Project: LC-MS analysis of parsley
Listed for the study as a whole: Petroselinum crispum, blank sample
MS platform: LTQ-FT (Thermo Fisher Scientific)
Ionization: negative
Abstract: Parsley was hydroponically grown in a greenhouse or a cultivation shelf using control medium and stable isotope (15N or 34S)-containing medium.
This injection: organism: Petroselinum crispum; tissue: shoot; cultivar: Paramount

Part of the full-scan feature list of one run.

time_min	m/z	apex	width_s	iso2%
28.41	335.1350	1.7e4	13	-
28.50	411.1874	1.6e4	31	-
28.54	517.1595	6.4e4	36	3
28.59	407.1560	5.9e4	13	-
28.59	361.1507	2.4e4	13	-
28.59	441.1615	2.2e4	16	-
28.59	535.1671	1.8e4	16	-
28.63	421.1353	5.8e4	15	-
28.63	309.1193	2.4e4	34	-
28.67	461.1302	3.6e4	13	-
28.76	481.1929	4.8e4	18	3
28.80	493.1563	9.5e4	15	2
28.80	565.1775	4.7e4	13	-
28.80	429.1404	2.4e4	13	-
28.88	401.1666	3.5e4	13	-
28.88	399.1510	2.9e4	13	-
28.88	459.1721	2.7e4	15	-
28.88	413.1667	1.8e4	15	-
28.93	323.1350	2.4e4	31	-
29.01	493.1927	3.3e4	13	-
29.01	381.1768	3.2e4	16	-
29.01	611.2194	2.3e4	13	-
29.01	389.1091	2.3e4	13	-
29.10	399.1508	6.4e4	10	2
29.10	507.1722	2.7e4	21	-
29.10	331.0673	2.2e4	16	-
29.14	553.1777	3.6e4	23	4
29.14	471.1721	2.7e4	16	-
29.14	625.1984	1.6e4	23	-
29.19	443.1772	2.9e4	29	-
29.19	397.1717	2.4e4	31	-
29.27	363.1662	3.5e4	31	-
29.27	347.0986	3.4e4	18	-
29.32	301.0931	3.2e4	16	-
29.32	346.1145	2.3e4	16	-
29.32	439.1459	1.9e4	34	-
29.41	391.1611	6.6e4	16	-
29.54	409.1353	7.9e4	23	-
29.54	513.2190	4.0e4	18	-
29.54	395.1561	2.5e4	15	-
29.58	425.0561	7.6e4	15	-
29.58	423.0605	3.6e4	15	-
29.58	441.1615	2.8e4	15	-
29.62	463.1095	5.0e4	15	-
29.70	361.1142	6.2e4	18	-
29.79	455.1772	5.0e4	30	-
29.83	407.1561	5.4e4	15	-
29.83	361.1507	2.4e4	10	-
29.88	661.2349	1.9e4	18	-
29.92	593.1725	3.0e4	18	-
29.96	599.1617	9.0e4	12	4
29.96	380.1563	8.7e4	23	2
29.96	345.0828	8.0e4	33	-
29.96	323.1350	2.8e4	23	-
29.96	615.1932	1.9e4	12	-
29.96	680.2409	1.8e4	12	-
30.00	351.1299	4.5e4	12	-
30.00	659.2191	1.8e4	20	-
30.08	433.1353	6.4e4	15	-
30.08	449.2031	5.6e4	15	-
30.08	479.1408	3.1e4	15	-
30.12	399.1509	4.6e4	13	-
30.12	405.1405	4.2e4	35	-
30.12	772.1551	2.6e4	35	64
30.12	341.1456	2.4e4	15	-
30.17	541.2138	7.5e4	51	3
30.17	495.2084	3.8e4	28	-
30.17	521.1878	3.2e4	30	-
30.21	353.1455	7.2e4	15	-
30.21	363.1662	2.1e4	13	-
30.29	549.1466	2.1e4	47	-
30.29	379.1612	2.1e4	23	-
30.38	309.1193	4.6e4	30	-
30.42	537.1828	2.5e4	30	-
30.42	491.1773	2.2e4	30	-
30.50	561.1860	3.6e4	25	5
30.50	381.1770	2.3e4	17	-
30.50	395.1564	1.7e4	34	-
30.63	877.3556	6.1e4	12	9
30.63	715.3033	5.5e4	21	14
30.63	481.1933	2.6e4	19	-
30.63	945.3091	2.5e4	11	13
30.63	709.2934	2.2e4	14	-
30.63	399.1433	1.8e4	19	37
30.63	426.1622	1.7e4	14	-
30.63	473.1882	1.7e4	24	-
30.66	673.2933	6.4e4	19	6
30.66	399.1333	2.9e4	21	23
30.66	727.3397	2.5e4	11	-
30.66	809.3119	2.4e4	14	10
30.66	721.2765	2.4e4	16	-
30.70	445.1388	6.1e4	16	-
30.70	1159.4685	2.9e4	11	20
30.70	357.1030	2.6e4	29	-
30.70	381.1227	1.8e4	21	-
30.74	582.2774	5.6e4	28	4
30.74	831.2584	3.5e4	12	16
30.74	789.2295	1.8e4	16	-
30.78	371.1563	1.9e4	12	-
30.82	511.2039	2.7e4	26	-
30.86	495.2088	7.8e4	15	-
30.86	445.1930	6.3e4	12	-
30.86	218.1037	3.0e4	12	-
30.90	927.3352	6.7e4	17	11
30.90	309.1195	6.1e4	23	-
30.90	895.3084	3.7e4	19	-
30.90	714.3193	3.3e4	14	-
30.90	682.2933	2.1e4	12	-
30.94	741.2457	9.5e4	21	8
30.98	218.1037	4.1e4	9	-
30.98	375.1664	2.1e4	12	-
30.98	1082.3580	2.1e4	14	-
30.98	593.1730	2.0e4	23	-
30.98	1295.3758	1.6e4	11	-
30.98	494.1157	1.6e4	30	-
31.01	711.2355	5.5e4	16	5
31.01	1159.3224	2.7e4	14	18
31.01	467.0968	1.6e4	30	-
31.09	501.2194	2.3e4	23	-
31.17	455.1775	1.7e4	49	-
31.21	351.1299	9.3e4	16	-
31.21	507.2087	4.9e4	16	-
31.21	337.1507	2.6e4	23	-
31.21	461.2031	2.4e4	14	-
31.25	279.1089	4.5e4	21	-
31.25	391.1613	2.8e4	35	-
31.25	343.0872	2.1e4	12	-
31.28	469.1931	4.0e4	16	-
31.28	643.2824	2.0e4	23	9
31.28	423.1876	1.7e4	19	-
31.32	449.1669	1.7e4	25	-
31.36	525.2193	5.0e4	16	-
31.40	679.2459	2.1e4	16	8
31.40	791.2250	2.1e4	14	-
31.44	363.1662	9.4e4	16	-
31.44	825.3396	2.7e4	16	17
31.44	773.3444	2.2e4	14	-
31.48	343.0873	2.5e4	14	-
31.48	391.1249	2.5e4	16	-
31.48	341.0915	1.8e4	24	-
31.52	693.2610	3.2e4	12	-
31.52	407.1563	1.9e4	18	14
31.56	533.1515	9.7e4	25	3
31.56	963.2975	3.7e4	20	11
31.56	487.1461	3.1e4	25	-
31.56	325.0932	2.9e4	16	-
31.56	817.2417	1.6e4	16	68
31.63	457.1929	8.1e4	18	2
31.63	411.1874	6.5e4	13	-
31.63	887.3391	3.8e4	13	14
31.63	741.2819	2.4e4	15	6
31.63	451.2187	1.8e4	18	-
31.67	951.2974	7.6e4	25	12
31.70	805.2405	3.4e4	18	-
31.74	887.3028	5.2e4	11	11
31.77	513.1829	1.8e4	25	-
31.82	659.1831	4.8e4	14	-
31.82	375.0935	3.9e4	25	-
31.86	741.2452	5.2e4	17	6
31.86	413.1666	1.8e4	17	-
31.94	823.3080	4.7e4	17	9
31.94	597.2037	2.1e4	24	6
31.98	873.2870	1.8e4	12	-
32.02	526.1570	2.2e4	17	-
32.06	449.2031	5.3e4	19	-
32.10	595.1881	1.9e4	29	-
32.22	315.0724	1.7e4	29	10
32.26	909.2508	5.3e4	12	12
32.26	749.1776	2.5e4	12	-
32.30	895.2344	9.1e4	15	11
32.30	395.1562	2.5e4	36	-
32.46	367.1612	3.4e4	19	-
32.46	441.1616	1.8e4	17	-
32.50	385.1539	1.7e4	17	-
32.54	409.1718	3.5e4	27	-
32.54	363.1663	2.7e4	12	-
32.54	373.1142	2.7e4	17	-
32.54	605.2122	2.5e4	19	-
32.62	529.1235	2.5e4	22	-
32.62	377.1455	2.1e4	24	-
32.62	509.2244	1.9e4	17	-
32.66	563.1256	3.3e4	27	-
32.66	477.1980	3.2e4	27	-
32.70	408.1250	2.6e4	19	-
32.74	627.1568	3.5e4	22	6
32.74	431.1199	2.1e4	29	-
32.78	351.1299	1.7e4	22	-
32.83	570.1832	3.3e4	13	-
32.83	461.2031	2.9e4	18	-
32.87	507.2086	8.1e4	15	-
32.87	815.3190	1.9e4	15	-
32.87	377.1820	1.8e4	18	-
32.91	478.2059	5.0e4	22	-
32.91	475.1098	1.8e4	29	-
32.91	521.1516	1.8e4	29	-
32.91	419.1576	1.7e4	22	-
32.95	725.2508	1.9e4	17	-
32.99	493.1567	1.7e4	19	-
33.03	415.1824	8.2e4	14	-
33.03	550.1938	2.9e4	14	-
33.03	343.1037	2.1e4	12	-
33.03	526.2228	1.8e4	34	-
33.03	654.2044	1.7e4	22	-
33.07	795.3293	5.0e4	17	5
33.07	729.2822	4.0e4	14	6
33.07	345.1558	2.5e4	14	-
33.07	479.2140	2.5e4	19	-
33.07	807.2574	2.1e4	14	-
33.10	479.1775	8.6e4	19	-
33.10	405.1771	7.8e4	22	-
33.10	451.1827	3.9e4	22	-
33.10	839.3194	3.4e4	17	8
33.10	564.1364	2.9e4	16	-
33.15	449.1669	7.3e4	25	2
33.15	609.1469	4.1e4	17	5
33.19	809.2727	4.0e4	15	12
33.19	343.1039	3.4e4	15	-
33.19	521.1882	1.7e4	24	-
33.23	707.2770	7.2e4	15	7
33.23	360.1021	6.1e4	13	-
33.23	539.1623	2.5e4	19	-
33.32	783.2563	2.4e4	15	-
33.39	327.0924	2.6e4	20	-
33.39	411.1271	2.2e4	7	-
33.43	597.2041	2.8e4	32	-
33.47	469.1930	5.3e4	22	-
33.47	502.1288	3.2e4	25	-
33.47	405.1406	1.7e4	22	-
33.52	411.1274	4.2e4	15	-
33.52	925.2828	3.2e4	15	8
33.52	771.3290	2.6e4	26	-
33.52	783.2929	1.7e4	19	-
33.56	835.2846	3.3e4	15	8
33.60	549.1830	2.7e4	21	-
33.64	903.3709	6.0e4	14	11
33.64	903.3345	2.2e4	17	7
33.64	873.3241	2.0e4	19	-
33.68	479.2137	4.7e4	19	-
33.68	791.3189	4.4e4	14	8
33.68	873.8745	2.8e4	11	-
33.68	843.3139	2.5e4	16	-
33.71	465.1618	5.0e4	21	-
33.71	539.1985	3.1e4	21	-
33.71	419.1562	2.8e4	19	-
33.71	501.1730	2.3e4	14	-
33.75	367.1612	6.0e4	16	-
33.75	413.1667	5.7e4	16	-
33.75	500.1415	1.8e4	24	-
33.83	377.1455	7.5e4	14	-
33.83	784.1496	3.8e4	30	-
33.87	645.2613	9.7e4	14	4
33.87	727.3028	1.6e4	14	-
33.95	487.1461	3.9e4	21	-
33.99	595.2609	5.8e4	14	-
33.99	489.2193	1.7e4	17	-
34.03	881.3294	2.3e4	22	-
34.03	447.1876	2.3e4	17	-
34.03	535.2037	2.3e4	14	-
34.03	495.2086	1.9e4	19	-
34.03	647.2196	1.8e4	24	-
34.11	739.2665	2.6e4	17	-
34.15	621.2404	3.7e4	15	-
34.15	579.1572	3.4e4	27	-
34.15	494.1519	2.7e4	22	-
34.15	467.1331	2.3e4	22	36
34.15	619.1882	2.2e4	24	-
34.15	673.2931	1.8e4	15	-
34.15	529.1334	1.6e4	22	-
34.19	855.3145	4.2e4	17	11
34.19	323.1715	2.2e4	19	-
34.19	447.1148	2.0e4	34	-
34.23	369.1769	5.6e4	19	-
34.23	793.3135	1.6e4	12	-
34.27	747.2355	3.6e4	12	-
34.27	299.1140	3.0e4	19	-
34.31	345.1194	9.6e4	19	-
34.31	541.2504	4.4e4	12	-
34.31	591.1934	2.7e4	19	-
34.39	521.1880	4.4e4	22	4
34.39	481.1356	1.8e4	29	-
34.43	429.1800	6.8e4	12	-
34.43	475.1858	3.2e4	15	-
34.43	411.1696	3.1e4	15	-
34.43	481.1931	2.7e4	17	-
34.43	379.1611	2.0e4	7	-
34.47	577.1779	7.1e4	17	3
34.47	771.1984	5.6e4	12	7
34.47	817.2042	4.9e4	15	-
34.47	593.1516	2.8e4	15	-
34.47	407.1563	1.8e4	19	27
34.51	323.1351	2.4e4	10	-
34.51	879.3534	1.8e4	12	-
34.55	395.1927	2.5e4	14	-
34.55	685.3196	1.6e4	12	-
34.59	425.1668	9.4e4	14	-
34.59	379.1613	9.3e4	14	-
34.59	315.0725	7.7e4	33	-
34.63	829.3348	8.1e4	14	9
34.63	385.0980	2.3e4	21	-
34.63	773.3091	1.7e4	16	-
34.63	887.2677	1.7e4	16	26
34.66	765.2464	5.3e4	16	6
34.66	487.1463	2.5e4	30	-
34.66	363.1665	1.9e4	18	-
34.70	659.2032	6.0e4	16	5
34.70	837.2673	4.0e4	16	9
34.70	507.2090	3.6e4	18	-
34.70	977.4085	3.5e4	14	-
34.70	657.2073	3.3e4	16	-
34.70	451.1827	2.6e4	20	-
34.70	881.2938	2.1e4	18	-
34.74	525.1834	2.5e4	16	-
34.74	343.1039	1.7e4	32	-
34.78	667.1720	2.4e4	18	-
34.81	491.1201	1.9e4	21	25
34.85	611.1477	2.3e4	25	-
34.85	1223.3327	2.1e4	13	26
34.89	443.1929	5.7e4	18	-
34.89	781.2787	1.8e4	16	-
34.92	859.3462	6.1e4	14	9
34.92	655.1720	5.1e4	16	-
34.92	925.3561	3.4e4	19	-
34.92	653.1762	3.1e4	16	-
34.92	526.2223	1.8e4	32	-
34.92	523.1678	1.6e4	18	-
34.97	833.2364	8.3e4	16	10
34.97	889.3352	5.5e4	14	15
34.97	941.3513	2.0e4	22	-
34.97	933.2882	1.6e4	21	-
34.97	865.2997	1.6e4	14	-
35.01	815.3102	7.2e4	24	-
35.01	475.1464	4.2e4	31	-
35.01	641.1734	3.5e4	22	-
35.01	625.1994	3.2e4	22	-
35.01	813.2817	2.7e4	12	-
35.01	627.2149	2.5e4	24	-
35.01	414.1047	2.4e4	25	-
35.01	368.1648	2.4e4	12	-
35.01	803.2629	2.3e4	18	-
35.01	927.3722	1.9e4	27	-
35.01	543.1130	1.7e4	22	-
35.05	623.1626	6.0e4	20	-
35.05	445.1437	3.7e4	20	-
35.05	581.6162	2.4e4	19	-
35.05	791.2996	2.3e4	26	-
35.05	891.2314	2.2e4	16	-
35.05	650.0368	1.9e4	41	-
35.05	913.2607	1.7e4	20	-
35.09	1069.3064	5.6e4	18	-
35.09	1087.3166	4.5e4	14	22
35.09	435.1879	3.3e4	22	-
35.09	393.1768	3.2e4	12	-
35.09	929.2342	3.2e4	20	-
35.09	897.2669	2.6e4	22	-
35.09	581.6251	2.4e4	31	-
35.09	769.2785	2.2e4	17	-
35.09	526.2319	2.1e4	37	-
35.09	1327.4772	2.1e4	13	-
35.09	666.1685	1.8e4	18	-
35.09	1381.3109	1.7e4	33	-
35.09	613.9372	1.7e4	29	-
35.12	565.2512	5.6e4	15	-
35.12	721.2572	5.6e4	15	6
35.12	847.2528	3.1e4	15	-
35.12	823.2888	2.1e4	24	-
35.12	479.1779	1.6e4	33	-
35.12	526.2474	1.6e4	13	-
35.16	949.3199	5.3e4	15	-
35.16	851.3565	4.4e4	17	-
35.16	795.3323	3.5e4	15	-
35.16	391.1980	2.3e4	19	-
35.16	526.2384	1.9e4	22	-
35.19	519.1364	5.6e4	29	-
35.19	927.3361	4.1e4	14	-
35.19	907.3094	3.9e4	15	-
35.19	451.2192	2.8e4	17	-
35.19	791.2632	2.2e4	17	-
35.19	803.3563	2.1e4	14	-
35.19	625.1419	2.0e4	14	-
35.22	863.2832	9.4e4	14	-
35.22	1131.4009	2.9e4	12	-
35.22	849.3422	2.4e4	19	-
35.22	650.0499	2.1e4	37	-
35.22	1247.3553	2.1e4	12	-
35.22	783.3669	2.0e4	12	-
35.22	1125.3540	1.9e4	14	-
35.25	741.3555	5.5e4	10	-
35.25	731.2620	3.3e4	12	-
35.25	461.1672	2.5e4	17	-
35.25	685.2571	2.4e4	14	19
35.25	395.1929	2.1e4	29	-
35.25	775.2312	1.7e4	29	-
35.25	887.3039	1.6e4	12	-
35.29	817.3347	8.4e4	13	8
35.29	797.3454	7.3e4	13	7
35.29	847.2155	6.2e4	13	-
35.29	867.3144	3.7e4	17	11
35.29	801.2098	3.6e4	13	-
35.29	761.3455	2.8e4	10	-
35.29	899.3407	2.5e4	15	-
